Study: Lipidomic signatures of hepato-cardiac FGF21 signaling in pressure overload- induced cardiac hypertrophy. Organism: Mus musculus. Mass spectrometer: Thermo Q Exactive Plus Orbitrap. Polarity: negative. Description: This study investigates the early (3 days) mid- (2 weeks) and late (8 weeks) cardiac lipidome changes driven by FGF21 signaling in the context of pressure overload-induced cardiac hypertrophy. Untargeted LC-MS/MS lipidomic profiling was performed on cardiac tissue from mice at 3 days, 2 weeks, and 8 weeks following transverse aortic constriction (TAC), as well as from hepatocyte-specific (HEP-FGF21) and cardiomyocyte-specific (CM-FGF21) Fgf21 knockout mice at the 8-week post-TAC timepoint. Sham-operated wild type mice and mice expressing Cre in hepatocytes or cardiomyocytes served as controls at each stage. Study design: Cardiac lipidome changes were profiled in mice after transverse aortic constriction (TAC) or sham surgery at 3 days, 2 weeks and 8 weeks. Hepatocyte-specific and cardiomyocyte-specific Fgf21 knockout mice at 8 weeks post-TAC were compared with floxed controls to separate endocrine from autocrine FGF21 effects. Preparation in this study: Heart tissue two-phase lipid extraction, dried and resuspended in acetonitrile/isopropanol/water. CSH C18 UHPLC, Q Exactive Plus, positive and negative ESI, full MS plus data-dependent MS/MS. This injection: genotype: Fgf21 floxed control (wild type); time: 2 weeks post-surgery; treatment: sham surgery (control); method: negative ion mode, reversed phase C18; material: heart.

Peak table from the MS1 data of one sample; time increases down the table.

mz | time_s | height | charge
531.0270 | 514 | 7.4e4 | -
467.0143 | 514 | 7.0e4 | -
315.0279 | 514 | 6.7e4 | -
869.5689 | 515 | 1.6e5 | -
877.7370 | 515 | 1.5e5 | -
819.5539 | 515 | 1.4e5 | -
932.5438 | 515 | 1.3e5 | -
265.0107 | 515 | 1.0e5 | -
577.0122 | 515 | 7.7e4 | -
411.0100 | 515 | 7.0e4 | -
206.9718 | 515 | 1.4e5 | -
870.5611 | 515 | 1.3e5 | -
715.5665 | 515 | 1.1e5 | -
197.0022 | 515 | 1.1e5 | -
190.8874 | 515 | 7.8e4 | -
715.5774 | 516 | 8.8e4 | -
871.4458 | 517 | 2.5e5 | 1
816.5558 | 517 | 1.8e5 | 1
716.5672 | 517 | 1.0e5 | -
363.0096 | 517 | 7.3e4 | -
623.0336 | 517 | 6.5e4 | -
726.5267 | 518 | 1.1e5 | -
569.0243 | 518 | 8.4e4 | -
503.0158 | 518 | 6.8e4 | -
862.5984 | 518 | 1.1e5 | -
202.9388 | 518 | 8.8e4 | -
411.0466 | 518 | 7.1e4 | -
200.9391 | 518 | 6.7e4 | -
992.5694 | 519 | 2.7e5 | -
233.1544 | 519 | 8.9e4 | -
245.0038 | 519 | 8.4e4 | -
803.5652 | 519 | 8.0e4 | -
511.0398 | 519 | 7.6e4 | -
257.0043 | 519 | 7.4e4 | -
255.0261 | 519 | 6.7e4 | -
171.0188 | 519 | 6.7e4 | -
635.0540 | 519 | 6.4e4 | -
823.4425 | 520 | 2.5e5 | 1
947.5809 | 520 | 1.0e5 | -
633.0371 | 520 | 8.5e4 | -
571.0413 | 520 | 8.4e4 | -
271.0209 | 520 | 6.7e4 | -
761.5142 | 520 | 9.3e4 | -
301.0119 | 520 | 9.1e4 | -
691.0418 | 520 | 8.4e4 | -
539.0349 | 520 | 7.9e4 | -
479.0340 | 521 | 1.3e5 | -
204.9886 | 521 | 8.5e4 | -
515.0519 | 521 | 8.4e4 | -
331.0222 | 521 | 7.2e4 | -
547.0215 | 521 | 1.2e5 | -
836.5448 | 521 | 7.9e4 | -
253.0103 | 521 | 7.4e4 | -
651.0282 | 521 | 7.3e4 | -
154.9912 | 521 | 7.1e4 | -
573.0380 | 521 | 6.8e4 | -
787.5505 | 521 | 6.7e4 | -
435.0079 | 521 | 6.4e4 | -
561.0370 | 522 | 1.1e5 | -
164.9956 | 522 | 9.7e4 | -
199.0015 | 522 | 8.5e4 | -
802.5618 | 523 | 1.1e5 | -
214.9930 | 523 | 1.0e5 | -
319.0025 | 523 | 9.3e4 | -
308.9984 | 523 | 9.3e4 | -
431.0163 | 523 | 8.4e4 | -
545.0255 | 523 | 8.4e4 | -
891.4676 | 523 | 8.0e4 | -
826.5617 | 523 | 7.8e4 | -
499.0208 | 523 | 7.3e4 | -
852.4499 | 523 | 7.1e4 | -
531.0469 | 523 | 6.8e4 | -
896.4604 | 523 | 1.6e5 | -
230.9881 | 523 | 8.5e4 | -
547.0585 | 523 | 7.2e4 | -
481.0131 | 523 | 6.5e4 | -
245.0042 | 524 | 1.0e5 | -
180.9907 | 524 | 9.2e4 | -
212.9973 | 524 | 7.7e4 | -
559.0411 | 524 | 7.0e4 | -
495.0287 | 524 | 6.9e4 | -
299.0163 | 524 | 6.7e4 | -
477.0379 | 524 | 6.5e4 | -
718.5408 | 525 | 2.7e5 | 1
453.0181 | 525 | 9.2e4 | -
860.4547 | 525 | 8.8e4 | -
413.0061 | 525 | 8.6e4 | -
719.5276 | 525 | 8.1e4 | -
224.9951 | 525 | 6.4e4 | -
836.5817 | 525 | 3.0e5 | 1
1482.0911 | 525 | 2.8e5 | 1
892.5389 | 525 | 1.5e5 | -
395.0154 | 525 | 9.3e4 | -
183.0064 | 525 | 7.9e4 | -
505.0120 | 525 | 7.1e4 | -
303.0075 | 525 | 7.1e4 | -
379.0208 | 525 | 7.1e4 | -
271.0012 | 525 | 6.6e4 | -
591.0478 | 525 | 6.5e4 | -
927.4910 | 526 | 1.9e5 | -
255.0061 | 526 | 9.7e4 | -
385.0118 | 526 | 7.9e4 | -
597.0557 | 526 | 7.1e4 | -
215.0130 | 526 | 7.0e4 | -
205.0086 | 527 | 9.4e4 | -
846.5482 | 527 | 9.2e4 | -
162.9976 | 527 | 9.1e4 | -
533.0426 | 527 | 9.0e4 | -
718.5178 | 527 | 8.1e4 | -
621.0382 | 527 | 7.6e4 | -
487.0207 | 527 | 9.4e4 | -
348.9936 | 527 | 6.8e4 | -
160.9726 | 528 | 1.4e5 | -
893.5410 | 528 | 9.4e4 | -
207.0043 | 528 | 7.3e4 | -
298.9963 | 528 | 7.3e4 | -
909.4594 | 528 | 7.1e4 | -
377.0250 | 528 | 6.5e4 | -
850.5978 | 529 | 1.7e5 | 1
445.0122 | 529 | 1.0e5 | -
543.0467 | 529 | 8.4e4 | -
768.5326 | 529 | 7.6e4 | -
577.0320 | 529 | 7.6e4 | -
336.9934 | 529 | 7.5e4 | -
401.0427 | 529 | 6.9e4 | -
513.0363 | 529 | 6.8e4 | -
689.0627 | 529 | 6.8e4 | -
814.5982 | 529 | 3.1e5 | 1
928.4924 | 529 | 1.3e5 | -
152.9957 | 529 | 1.2e5 | -
365.0248 | 529 | 1.0e5 | -
222.9994 | 529 | 9.8e4 | -
455.0146 | 529 | 9.6e4 | -
481.0300 | 529 | 7.9e4 | -
835.5337 | 529 | 7.9e4 | -
763.5388 | 529 | 7.8e4 | -
643.0407 | 529 | 7.6e4 | -
355.0203 | 530 | 1.6e5 | -
451.0393 | 530 | 1.1e5 | -
926.4933 | 530 | 9.8e4 | -
795.5523 | 530 | 9.2e4 | -
368.9999 | 530 | 9.1e4 | -
501.0366 | 530 | 8.9e4 | -
212.9972 | 530 | 8.3e4 | -
467.0145 | 530 | 6.7e4 | -
864.5700 | 530 | 1.1e5 | -
206.9880 | 530 | 9.4e4 | -
719.5448 | 530 | 8.3e4 | -
575.0530 | 530 | 7.4e4 | -
255.0262 | 530 | 7.2e4 | -
281.0057 | 530 | 7.0e4 | -
573.0371 | 530 | 6.8e4 | -
287.0128 | 530 | 6.4e4 | -
515.0153 | 531 | 9.6e4 | -
433.0120 | 531 | 9.5e4 | -
367.0207 | 531 | 7.0e4 | -
193.9257 | 531 | 2.4e5 | -
192.9279 | 531 | 1.4e5 | -
226.9943 | 531 | 1.2e5 | -
342.8556 | 531 | 9.2e4 | -
230.9882 | 531 | 9.0e4 | -
337.0299 | 532 | 1.1e5 | -
333.0186 | 532 | 1.0e5 | -
187.9772 | 532 | 1.0e5 | -
311.1692 | 532 | 9.1e4 | -
565.0489 | 532 | 7.8e4 | -
341.0042 | 533 | 1.3e5 | -
176.9970 | 533 | 9.2e4 | -
369.0363 | 533 | 8.9e4 | -
340.8600 | 533 | 8.5e4 | -
194.9877 | 533 | 8.2e4 | -
631.0411 | 533 | 7.1e4 | -
625.0316 | 533 | 6.6e4 | -
627.0287 | 533 | 6.6e4 | -
320.9983 | 533 | 6.5e4 | -
246.9999 | 533 | 1.1e5 | -
262.9951 | 533 | 8.8e4 | -
248.9991 | 533 | 7.2e4 | -
383.0157 | 534 | 1.2e5 | -
419.0330 | 534 | 1.1e5 | -
192.9884 | 534 | 1.0e5 | -
661.0317 | 534 | 8.4e4 | -
483.0457 | 534 | 8.2e4 | -
267.0064 | 534 | 8.1e4 | -
276.9917 | 534 | 8.0e4 | -
433.0486 | 534 | 7.1e4 | -
497.0248 | 535 | 1.0e5 | -
240.9903 | 535 | 7.6e4 | -
856.5990 | 535 | 6.7e4 | -
527.0152 | 535 | 7.0e4 | -
397.0311 | 536 | 7.7e4 | -
940.4712 | 536 | 7.2e4 | -
531.0272 | 536 | 6.8e4 | -
923.4748 | 537 | 2.1e5 | -
212.9972 | 537 | 9.0e4 | -
415.0022 | 537 | 6.9e4 | -
180.9724 | 537 | 6.7e4 | -
431.0330 | 537 | 6.5e4 | -
405.0172 | 537 | 1.2e5 | -
209.0036 | 537 | 1.1e5 | -
